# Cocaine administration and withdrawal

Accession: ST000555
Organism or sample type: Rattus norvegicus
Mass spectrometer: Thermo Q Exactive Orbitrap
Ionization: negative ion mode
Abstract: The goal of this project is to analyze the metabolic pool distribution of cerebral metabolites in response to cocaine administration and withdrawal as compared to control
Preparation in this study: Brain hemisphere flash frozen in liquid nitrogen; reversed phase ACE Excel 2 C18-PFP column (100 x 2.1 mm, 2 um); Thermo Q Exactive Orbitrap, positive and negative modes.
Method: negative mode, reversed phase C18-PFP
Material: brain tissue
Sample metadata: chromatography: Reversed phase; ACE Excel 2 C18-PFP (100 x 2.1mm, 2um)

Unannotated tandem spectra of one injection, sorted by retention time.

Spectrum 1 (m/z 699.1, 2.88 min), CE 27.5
255.1 19;
281.0 15;
340.8 100;
383.0 100;
442.3 8;
442.9 39;
640.2 6;
666.9 5;
681.3 10;
682.2 8

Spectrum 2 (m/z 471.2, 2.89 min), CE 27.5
222.9 2;
225.2 2;
392.2 3;
398.1 7;
410.3 4;
436.2 8;
453.2 55;
454.1 100

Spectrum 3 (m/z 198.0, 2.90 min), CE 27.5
181.1 100

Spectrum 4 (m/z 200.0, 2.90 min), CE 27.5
182.0 34;
182.9 100

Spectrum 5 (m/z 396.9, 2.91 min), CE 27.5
181.0 2;
198.1 100

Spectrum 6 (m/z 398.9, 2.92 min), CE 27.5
181.0 2;
198.0 100;
199.0 65;
200.0 37

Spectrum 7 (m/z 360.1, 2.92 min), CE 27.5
198.1 22;
240.1 2;
270.0 100;
300.0 5;
312.0 49;
342.0 5

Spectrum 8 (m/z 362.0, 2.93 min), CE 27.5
198.0 7;
199.1 9;
200.1 23;
270.0 17;
271.1 72;
272.0 100;
302.1 6;
313.1 40;
314.0 61;
344.1 4

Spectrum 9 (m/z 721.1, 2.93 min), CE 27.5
270.0 22;
294.1 2;
312.1 9;
360.0 100

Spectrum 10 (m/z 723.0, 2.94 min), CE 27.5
269.9 29;
271.0 9;
272.0 3;
294.1 4;
299.9 2;
312.0 11;
313.0 4;
360.0 100;
361.1 46;
362.2 9

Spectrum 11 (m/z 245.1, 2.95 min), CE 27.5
201.1 100

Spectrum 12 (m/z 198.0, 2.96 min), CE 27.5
181.0 100;
181.9 2

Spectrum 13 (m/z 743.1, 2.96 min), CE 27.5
270.0 6;
292.0 6;
360.0 8;
380.0 5;
381.2 6;
491.0 7;
563.1 17;
581.0 53;
653.0 100;
654.0 7

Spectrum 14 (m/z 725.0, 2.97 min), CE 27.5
270.0 23;
271.0 10;
272.0 20;
273.1 8;
312.1 8;
314.0 5;
360.1 86;
361.0 51;
362.0 100;
363.1 46

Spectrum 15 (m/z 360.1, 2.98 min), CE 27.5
198.0 22;
270.0 100;
282.0 2;
300.0 6;
311.9 37;
324.2 7;
342.0 7

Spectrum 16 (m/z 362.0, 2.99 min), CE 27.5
199.2 7;
200.0 22;
270.1 15;
271.0 48;
272.0 100;
313.1 25;
314.2 39;
326.1 8;
343.0 7;
344.1 10

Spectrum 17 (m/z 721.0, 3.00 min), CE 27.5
269.9 19;
312.0 8;
359.9 100

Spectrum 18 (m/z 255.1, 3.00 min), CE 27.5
211.2 3;
212.0 33;
213.1 6;
240.0 100;
241.1 17;
255.2 9

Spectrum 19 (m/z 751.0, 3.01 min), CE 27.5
255.1 38;
375.1 100

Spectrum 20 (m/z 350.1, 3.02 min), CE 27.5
306.3 100

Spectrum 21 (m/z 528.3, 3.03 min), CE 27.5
334.1 33;
335.2 6;
348.2 2;
366.1 100;
367.2 16;
390.1 6;
408.1 2;
438.3 3

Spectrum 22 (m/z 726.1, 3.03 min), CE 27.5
235.1 3;
251.1 5;
255.0 5;
263.0 6;
279.2 3;
306.1 59;
350.1 100;
374.0 5;
375.2 12

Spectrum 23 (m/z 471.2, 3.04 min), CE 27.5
226.2 3;
233.2 5;
277.2 4;
309.1 100;
310.2 3;
340.2 6;
351.1 2;
426.1 2;
453.2 3;
454.2 5

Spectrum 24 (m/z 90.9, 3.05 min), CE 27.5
59.0 8;
60.9 1;
70.9 8;
88.9 4;
90.9 100

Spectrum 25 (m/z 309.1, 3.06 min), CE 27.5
265.0 100;
268.0 2

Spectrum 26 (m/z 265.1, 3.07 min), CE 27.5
152.0 4;
194.0 100;
195.0 10;
206.0 11;
223.0 4;
237.0 3

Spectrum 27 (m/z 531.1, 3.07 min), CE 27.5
265.2 100

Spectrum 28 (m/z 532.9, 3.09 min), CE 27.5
265.2 100;
266.1 17

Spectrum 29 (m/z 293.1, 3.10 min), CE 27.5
249.0 100;
250.1 12

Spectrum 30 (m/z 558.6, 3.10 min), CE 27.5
293.1 100;
541.2 2

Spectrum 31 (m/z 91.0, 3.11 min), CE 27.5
59.0 5;
71.0 7;
89.0 3;
90.9 100

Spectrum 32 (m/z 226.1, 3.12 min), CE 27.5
82.9 2;
181.0 100;
181.9 35;
183.0 4;
197.9 2

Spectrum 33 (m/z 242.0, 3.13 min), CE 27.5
225.1 100

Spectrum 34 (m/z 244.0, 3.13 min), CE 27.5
225.9 11;
226.9 100;
227.9 3

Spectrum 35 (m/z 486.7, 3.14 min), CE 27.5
225.0 6;
227.0 6;
241.9 100;
243.0 22;
244.0 76

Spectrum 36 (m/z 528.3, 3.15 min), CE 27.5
334.2 29;
335.1 5;
366.2 100;
367.2 13;
390.1 4;
510.2 3

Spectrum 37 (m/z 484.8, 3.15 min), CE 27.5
225.0 6;
242.1 100

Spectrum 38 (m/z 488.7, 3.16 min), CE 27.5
227.0 5;
242.0 20;
243.0 17;
244.0 91;
244.9 17;
368.1 6;
408.2 100;
409.2 23

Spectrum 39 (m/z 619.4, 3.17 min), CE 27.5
208.0 16;
211.1 15;
226.1 28;
264.2 5;
375.2 7;
409.3 19;
410.3 5;
575.4 100;
576.5 38;
600.4 5

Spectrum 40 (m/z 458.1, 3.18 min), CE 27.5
190.1 4;
381.2 6;
398.2 5;
399.2 100;
440.3 7

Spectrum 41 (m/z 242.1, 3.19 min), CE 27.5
224.9 100;
226.0 8

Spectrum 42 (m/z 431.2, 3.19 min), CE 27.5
243.3 5;
273.2 7;
275.2 12;
305.1 11;
319.1 71;
320.2 11;
349.1 40;
350.4 17;
351.2 100;
352.2 21

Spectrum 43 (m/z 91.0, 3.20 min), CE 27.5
59.0 4;
71.0 8;
88.9 5;
91.0 100

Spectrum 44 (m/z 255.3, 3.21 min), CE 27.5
210.0 37;
211.1 66;
212.2 72;
226.3 20;
227.1 48;
236.4 25;
237.0 63;
238.0 22;
240.2 62;
255.4 100

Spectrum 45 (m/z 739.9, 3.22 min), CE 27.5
629.0 100

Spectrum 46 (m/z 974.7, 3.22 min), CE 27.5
930.8 41;
937.9 26;
943.5 24;
951.7 21;
952.4 65;
953.1 100;
955.8 18;
956.8 44;
957.5 18;
959.9 32

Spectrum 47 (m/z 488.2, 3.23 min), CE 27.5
376.3 7;
406.2 12;
407.3 4;
408.2 100;
409.2 21;
469.1 3;
470.0 3

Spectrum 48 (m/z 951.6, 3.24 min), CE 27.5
840.9 23;
856.6 60;
878.1 35;
887.2 15;
905.7 24;
920.8 28;
932.8 12;
933.7 100;
934.6 39;
940.6 15

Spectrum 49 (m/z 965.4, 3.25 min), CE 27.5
941.2 22;
942.1 6;
943.2 2;
947.2 4;
948.2 2;
950.3 100;
951.0 26;
951.7 7

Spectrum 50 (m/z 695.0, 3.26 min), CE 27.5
338.7 3;
610.6 5;
632.5 6;
633.3 3;
668.5 14;
671.1 4;
675.0 15;
679.5 100;
682.4 3;
683.9 17

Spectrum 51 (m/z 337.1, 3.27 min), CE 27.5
293.0 100;
294.1 5

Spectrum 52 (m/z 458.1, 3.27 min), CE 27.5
148.0 14;
190.0 100;
223.1 13;
232.1 5;
234.1 6;
266.9 3;
348.1 13;
399.2 8;
439.0 6;
440.2 11

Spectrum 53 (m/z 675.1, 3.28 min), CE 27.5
277.1 9;
278.1 4;
293.1 33;
294.3 3;
337.0 100;
338.1 9

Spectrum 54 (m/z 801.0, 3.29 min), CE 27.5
690.1 100;
691.0 11;
740.3 3

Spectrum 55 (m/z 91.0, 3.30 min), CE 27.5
59.0 4;
71.0 8;
75.0 1;
89.0 4;
91.0 100

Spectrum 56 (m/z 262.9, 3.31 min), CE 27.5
221.0 100;
222.0 13;
236.0 3;
245.0 46;
246.2 6

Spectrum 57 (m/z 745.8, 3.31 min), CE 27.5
700.5 16;
717.0 12;
725.8 48;
726.7 15;
729.8 28;
730.4 100;
731.1 30;
732.4 78;
733.4 10;
734.7 49

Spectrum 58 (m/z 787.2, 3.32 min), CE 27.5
688.5 4;
694.6 4;
732.0 5;
743.0 85;
743.8 9;
749.6 7;
769.4 23;
770.3 16;
775.3 100;
776.2 24

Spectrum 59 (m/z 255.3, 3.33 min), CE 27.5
73.9 6;
131.1 10;
132.1 5;
180.0 17;
211.1 100;
212.0 17;
237.1 6;
237.9 10;
239.9 4;
255.2 8

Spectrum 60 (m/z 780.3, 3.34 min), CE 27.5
383.3 5;
427.3 5;
605.3 6;
631.4 9;
718.4 35;
719.5 11;
736.4 100;
737.4 37;
762.4 84;
763.5 24

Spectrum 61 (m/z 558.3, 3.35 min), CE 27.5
310.4 7;
389.1 4;
431.4 11;
497.3 5;
512.9 3;
539.0 5;
542.3 3;
543.0 34;
547.2 100;
548.0 13

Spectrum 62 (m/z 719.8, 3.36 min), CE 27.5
516.8 10;
664.5 12;
675.1 19;
675.9 8;
686.1 39;
686.9 8;
704.5 38;
708.5 22;
710.0 100;
710.8 54

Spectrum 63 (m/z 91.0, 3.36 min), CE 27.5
59.0 5;
70.9 9;
88.9 5;
91.0 100

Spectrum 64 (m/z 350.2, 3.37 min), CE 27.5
211.1 10;
245.1 23;
263.1 100;
264.1 3;
306.2 3;
332.2 3

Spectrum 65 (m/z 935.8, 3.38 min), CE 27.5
539.2 100;
540.2 29;
619.3 40;
620.3 15;
637.2 89;
638.3 35;
917.1 71;
918.1 35;
925.9 79;
926.8 29

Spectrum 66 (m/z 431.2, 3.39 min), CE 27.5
273.0 27;
275.2 16;
305.2 44;
319.1 73;
320.1 15;
349.2 100;
350.1 21;
351.2 75;
352.3 10;
355.3 10

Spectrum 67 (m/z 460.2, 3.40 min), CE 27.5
137.0 3;
281.1 100;
282.1 13

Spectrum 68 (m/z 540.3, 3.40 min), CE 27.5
310.4 4;
528.7 4;
529.4 100

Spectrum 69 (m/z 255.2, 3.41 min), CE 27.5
124.0 5;
154.1 26;
155.0 3;
193.2 94;
194.1 10;
210.1 7;
211.1 8;
237.2 100;
238.1 15;
255.3 10

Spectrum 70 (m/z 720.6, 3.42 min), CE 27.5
684.1 13;
689.8 27;
690.7 20;
699.8 40;
701.0 13;
704.4 100;
705.3 53;
706.3 16;
708.8 42;
710.1 26

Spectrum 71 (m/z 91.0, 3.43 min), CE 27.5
59.0 5;
71.0 7;
89.0 3;
91.0 100

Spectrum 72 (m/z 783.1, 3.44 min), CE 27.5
719.5 5;
720.5 2;
764.8 5;
765.4 10;
766.1 3;
774.2 100;
775.0 11

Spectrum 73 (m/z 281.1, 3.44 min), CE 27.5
219.1 3;
263.1 100

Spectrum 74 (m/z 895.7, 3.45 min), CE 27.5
849.9 12;
850.6 17;
856.2 27;
865.2 100;
866.1 18;
871.2 91;
872.1 26;
877.1 13;
880.0 87;
880.6 67

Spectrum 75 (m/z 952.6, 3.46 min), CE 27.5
907.1 20;
913.2 27;
919.1 7;
922.2 81;
923.0 19;
928.1 100;
929.0 27;
934.2 13;
937.1 99;
938.0 11

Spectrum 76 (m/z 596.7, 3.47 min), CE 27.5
566.6 19;
570.4 6;
571.1 3;
576.1 3;
576.7 100;
580.6 35;
586.4 55

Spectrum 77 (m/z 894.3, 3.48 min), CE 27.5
783.2 100;
784.0 15;
834.8 2;
841.0 2;
850.0 9;
856.0 12;
864.8 33;
870.9 33;
876.8 2;
879.9 30

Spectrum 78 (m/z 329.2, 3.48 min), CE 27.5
253.1 6;
267.1 2;
271.1 100;
272.2 17;
285.1 5;
311.2 34;
312.1 8

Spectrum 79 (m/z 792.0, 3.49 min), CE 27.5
705.1 3;
741.7 6;
747.5 40;
748.1 26;
774.4 19;
775.3 2;
780.2 100

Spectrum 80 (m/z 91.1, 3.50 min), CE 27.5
59.0 6;
71.0 8;
89.0 4;
90.9 100

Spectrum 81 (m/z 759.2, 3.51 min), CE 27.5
650.5 36;
677.6 19;
700.8 28;
704.0 52;
704.9 25;
739.7 48;
744.0 100;
748.3 30;
749.0 26;
750.1 27

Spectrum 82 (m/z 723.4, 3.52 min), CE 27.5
689.1 4;
696.7 5;
697.5 2;
703.4 14;
707.9 100;
709.8 3;
710.9 2;
712.1 6

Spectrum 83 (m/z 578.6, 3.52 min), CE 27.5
473.9 5;
477.8 7;
483.8 16;
562.6 14;
566.1 100;
567.6 3;
569.4 16

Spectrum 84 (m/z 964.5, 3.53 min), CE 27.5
717.0 8;
938.3 18;
943.3 2;
944.0 100;
947.0 2;
949.0 3;
949.9 47;
952.7 14

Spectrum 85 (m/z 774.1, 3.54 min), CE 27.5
717.1 5;
726.0 5;
753.8 3;
754.4 23;
758.0 5;
758.6 100;
760.4 4;
762.9 9

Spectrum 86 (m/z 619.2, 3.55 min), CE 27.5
477.8 6;
483.7 10;
541.5 3;
592.5 2;
603.4 19;
606.7 100;
607.8 6;
610.0 5

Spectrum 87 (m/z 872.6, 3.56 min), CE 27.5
785.9 9;
823.1 7;
827.8 9;
828.4 55;
829.3 18;
848.5 8;
854.7 10;
855.4 31;
860.8 100;
861.5 12

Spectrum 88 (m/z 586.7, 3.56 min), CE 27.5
366.9 15;
542.5 9;
552.9 13;
553.6 16;
555.3 4;
568.1 7;
571.1 100;
572.0 5;
575.7 87;
576.5 5

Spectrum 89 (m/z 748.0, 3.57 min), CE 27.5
667.1 9;
688.8 8;
689.6 8;
692.4 7;
703.1 30;
703.8 47;
710.0 9;
714.5 100;
732.5 58;
737.0 26

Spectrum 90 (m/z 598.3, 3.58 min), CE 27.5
510.8 8;
516.9 51;
562.7 100;
567.4 21;
568.2 7;
571.4 44;
583.6 9;
585.7 94;
586.5 15;
589.3 71

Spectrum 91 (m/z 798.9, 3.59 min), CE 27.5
753.8 7;
754.5 57;
760.7 10;
761.4 7;
764.8 8;
765.4 100;
775.7 14;
782.9 8;
783.5 28;
787.6 21

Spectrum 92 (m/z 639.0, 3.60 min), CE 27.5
506.9 6;
516.8 42;
600.5 6;
603.3 81;
604.0 10;
612.1 56;
617.8 13;
622.7 15;
626.5 100;
629.9 38

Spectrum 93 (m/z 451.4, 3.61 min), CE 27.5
225.1 100;
226.2 13;
309.3 3;
333.3 3;
351.3 2;
367.2 14;
368.4 3;
433.4 52;
434.5 16

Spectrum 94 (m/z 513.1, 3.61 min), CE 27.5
285.1 5;
336.0 3;
351.1 3;
428.6 3;
451.4 100;
452.3 6;
468.2 12;
494.4 9;
495.2 31;
505.3 3

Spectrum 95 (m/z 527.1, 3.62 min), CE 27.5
385.2 8;
439.0 9;
451.5 100;
479.3 18;
482.3 9;
483.1 9;
484.1 16;
496.4 12;
508.2 10;
514.5 11

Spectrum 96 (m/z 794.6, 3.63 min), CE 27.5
742.4 7;
743.5 2;
776.4 6;
777.2 10;
785.7 100;
786.5 8

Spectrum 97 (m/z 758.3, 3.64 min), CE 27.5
717.7 39;
727.7 56;
734.1 37;
736.3 26;
737.5 45;
738.4 24;
742.5 86;
743.6 53;
748.2 100;
749.0 24

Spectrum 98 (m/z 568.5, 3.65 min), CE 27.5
366.8 3;
550.0 3;
552.9 9;
557.6 100

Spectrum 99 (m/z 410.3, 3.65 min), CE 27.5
127.9 24;
219.2 8;
263.1 48;
264.3 10;
281.1 53;
282.3 7;
329.0 7;
366.2 5;
392.3 100;
393.3 14

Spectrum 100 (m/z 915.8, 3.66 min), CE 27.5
829.3 3;
838.1 3;
897.3 8;
898.0 8;
898.9 6;
906.5 100;
907.1 89;
908.0 4
